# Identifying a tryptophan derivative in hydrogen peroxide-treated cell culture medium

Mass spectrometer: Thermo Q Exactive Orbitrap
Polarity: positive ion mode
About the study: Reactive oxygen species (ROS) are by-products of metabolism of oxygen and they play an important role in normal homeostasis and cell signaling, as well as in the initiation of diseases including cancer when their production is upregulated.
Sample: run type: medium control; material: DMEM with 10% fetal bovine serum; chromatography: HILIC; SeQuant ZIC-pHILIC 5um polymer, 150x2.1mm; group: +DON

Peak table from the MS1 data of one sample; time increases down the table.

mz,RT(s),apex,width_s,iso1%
237.0862,376,1.3e5,21,11
338.1651,377,1.2e5,28,-
139.1309,377,7.3e4,26,-
219.0757,377,2.7e4,22,-
350.1199,378,9.1e4,26,-
142.0861,378,4.8e4,30,-
172.1521,378,4.6e4,61,-
112.0621,378,2.8e4,19,-
290.1223,380,5.8e4,22,-
137.0457,380,5.4e4,21,-
90.0555,380,4.2e4,31,-
164.9810,380,3.4e4,113,-
360.1470,381,5.2e4,26,-
137.9838,381,3.5e4,61,-
146.0809,385,2.4e5,20,-
165.0754,385,6.0e4,23,-
218.1380,386,1.0e5,24,-
230.2470,386,4.5e4,54,-
166.0719,386,2.7e4,12,-
166.0642,386,2.4e4,73,-
74.0607,388,1.8e5,35,-
182.1019,388,1.0e5,26,-
250.1276,388,9.2e4,20,-
167.0923,388,4.8e4,12,-
391.9594,388,3.3e4,72,32
96.0449,388,2.8e4,33,-
122.0064,388,2.6e4,54,-
175.1072,388,2.2e4,15,-
86.0606,389,2.4e5,32,-
114.0442,389,9.6e4,8,-
136.0480,389,4.3e4,15,-
115.0634,390,5.8e4,15,-
218.9358,390,2.2e4,31,-
278.9022,392,2.2e4,53,-
100.0397,393,5.6e4,19,-
396.9148,393,4.0e4,102,23
114.0882,395,9.5e4,14,-
112.1124,396,4.2e4,10,-
300.1196,396,3.3e4,29,-
241.1538,398,1.4e5,25,12
145.1333,398,1.0e5,9,-
258.1690,398,7.8e4,11,-
187.1435,398,4.4e4,14,-
250.0418,398,4.1e4,28,-
124.0412,398,2.8e4,38,-
175.1437,398,2.2e4,7,-
141.0656,399,6.8e4,19,-
229.1539,399,6.5e4,19,-
124.1120,399,3.4e4,11,-
255.1442,399,2.9e4,32,-
117.1024,399,2.1e4,33,-
272.2573,399,2.1e4,10,-
165.9688,400,1.2e5,8,-
166.2020,400,8.6e4,11,-
162.0757,400,5.3e4,31,-
120.0089,400,5.1e4,12,-
130.1590,400,2.9e4,59,-
270.1076,400,2.7e4,24,-
317.1388,400,2.5e4,18,-
212.2618,400,2.4e4,8,-
120.0566,402,2.8e5,11,-
212.1490,402,1.3e5,18,-
146.1173,402,7.9e4,24,-
175.9851,402,6.8e4,8,-
176.2398,402,5.7e4,22,-
150.0264,402,5.3e4,20,-
98.0780,402,4.9e4,5,-
122.0875,402,4.6e4,18,-
120.1522,402,4.0e4,11,-
315.1572,402,3.3e4,48,-
124.0756,402,3.0e4,13,-
177.1178,402,2.9e4,17,-
170.0960,402,2.4e4,32,-
208.0633,402,2.2e4,8,-
276.1431,403,2.7e5,27,15
120.1043,403,2.7e5,10,-
129.1306,403,1.3e5,13,-
193.0941,403,1.1e5,194,-
204.1223,403,9.6e4,23,-
218.1531,403,5.2e4,20,-
113.0348,403,4.3e4,19,-
442.2057,403,2.7e4,14,-
115.0504,403,2.7e4,15,-
103.0734,403,2.5e4,25,-
428.2031,403,2.3e4,22,-
204.0050,403,2.2e4,21,-
161.1643,403,2.1e4,13,-
213.0913,404,3.4e4,19,-
105.0701,404,3.0e4,18,-
171.1376,404,2.6e4,20,-
420.3175,404,2.2e4,35,-
151.0610,404,2.2e4,42,-
226.1936,404,2.1e4,17,-
353.4275,404,2.1e4,22,-
316.1355,406,2.2e5,22,-
335.1047,406,2.1e5,25,19
212.0380,406,1.8e5,11,-
129.0778,406,1.7e5,9,-
172.1157,406,7.8e4,159,-
167.0498,406,6.7e4,14,-
121.0777,406,5.6e4,14,-
98.0781,406,4.5e4,11,-
210.1330,406,4.2e4,16,-
128.1073,406,4.1e4,17,-
245.0588,406,3.7e4,21,-
121.0649,406,3.4e4,17,-
168.0684,406,3.3e4,24,-
445.1636,406,2.7e4,36,-
528.2397,406,2.7e4,10,-
121.0598,406,2.5e4,14,-
404.2167,406,2.4e4,14,-
706.3263,406,2.1e4,13,-
131.0490,407,2.7e5,16,9
188.0676,407,2.0e5,18,10
144.0805,407,1.9e5,16,13
198.0948,407,1.6e5,17,-
217.1392,407,1.5e5,13,-
140.0790,407,1.4e5,16,-
190.1067,407,1.2e5,194,-
190.0856,407,1.2e5,16,-
190.0492,407,9.9e4,20,-
214.0982,407,9.4e4,25,-
199.1156,407,6.2e4,16,-
283.1602,407,5.5e4,19,-
148.0753,407,4.0e4,17,-
110.0779,407,4.0e4,17,-
93.0703,407,3.6e4,14,-
182.0807,407,3.5e4,10,-
421.1365,407,3.2e4,18,-
397.1096,407,3.0e4,11,-
204.0416,407,3.0e4,16,-
174.1123,407,2.9e4,24,-
156.8912,407,2.7e4,16,-
137.0689,407,2.6e4,13,-
351.2183,407,2.5e4,14,-
369.1108,407,2.5e4,16,-
149.0594,408,2.7e5,16,-
188.0312,408,2.6e5,22,12
331.1276,408,2.6e5,14,18
115.0868,408,2.1e5,13,-
124.0852,408,2.0e5,14,-
207.1120,408,2.0e5,12,-
341.1549,408,1.7e5,16,-
114.0728,408,1.6e5,14,-
167.0833,408,1.5e5,17,10
178.1171,408,1.4e5,16,-
377.1727,408,1.4e5,14,21
158.0895,408,1.3e5,17,-
91.0547,408,1.2e5,17,-
362.0846,408,9.4e4,22,-
244.0626,408,8.7e4,16,-
341.1913,408,8.1e4,13,-
323.1526,408,6.3e4,20,-
331.1641,408,5.8e4,13,-
102.0467,408,3.0e4,17,-
904.7783,408,2.5e4,18,-
296.1125,408,2.4e4,17,-
345.1530,408,2.3e4,27,-
148.0390,410,2.7e5,21,10
107.0494,410,2.5e5,16,-
120.1049,410,2.4e5,13,10
208.1173,410,1.0e5,22,-
387.1998,410,8.9e4,16,-
174.1063,410,7.5e4,18,-
177.1193,410,3.9e4,11,-
105.0662,410,3.3e4,15,-
228.1224,410,3.1e4,28,-
226.0233,410,3.0e4,20,-
255.0859,410,2.5e4,21,-
628.3220,410,2.5e4,18,-
103.0741,410,2.4e4,13,-
231.1334,410,2.4e4,14,-
461.6225,410,2.2e4,21,-
220.0765,411,2.3e5,21,-
152.1072,411,1.1e5,16,-
254.0897,411,5.0e4,16,-
286.0852,411,3.9e4,17,-
407.1368,411,3.2e4,20,-
221.0744,411,3.0e4,18,-
302.1227,411,2.9e4,13,-
212.1511,412,1.6e5,8,-
214.0636,412,6.3e4,22,-
201.0515,412,4.6e4,21,-
115.0585,412,4.5e4,18,-
209.0679,412,3.5e4,26,-
205.1178,412,3.4e4,29,-
164.9811,412,3.1e4,10,-
219.0733,412,2.6e4,14,-
269.0736,412,2.6e4,25,-
143.0394,412,2.3e4,21,-
195.0872,412,2.2e4,26,-
279.1007,412,2.1e4,25,-
137.0818,413,2.7e5,6,-
110.0715,413,2.5e5,5,-
140.0816,413,2.3e5,5,-
122.0713,413,2.0e5,5,-
120.0565,413,1.5e5,6,-
136.0867,413,1.2e5,6,-
101.0713,413,1.2e5,31,-
151.0973,413,1.0e5,8,-
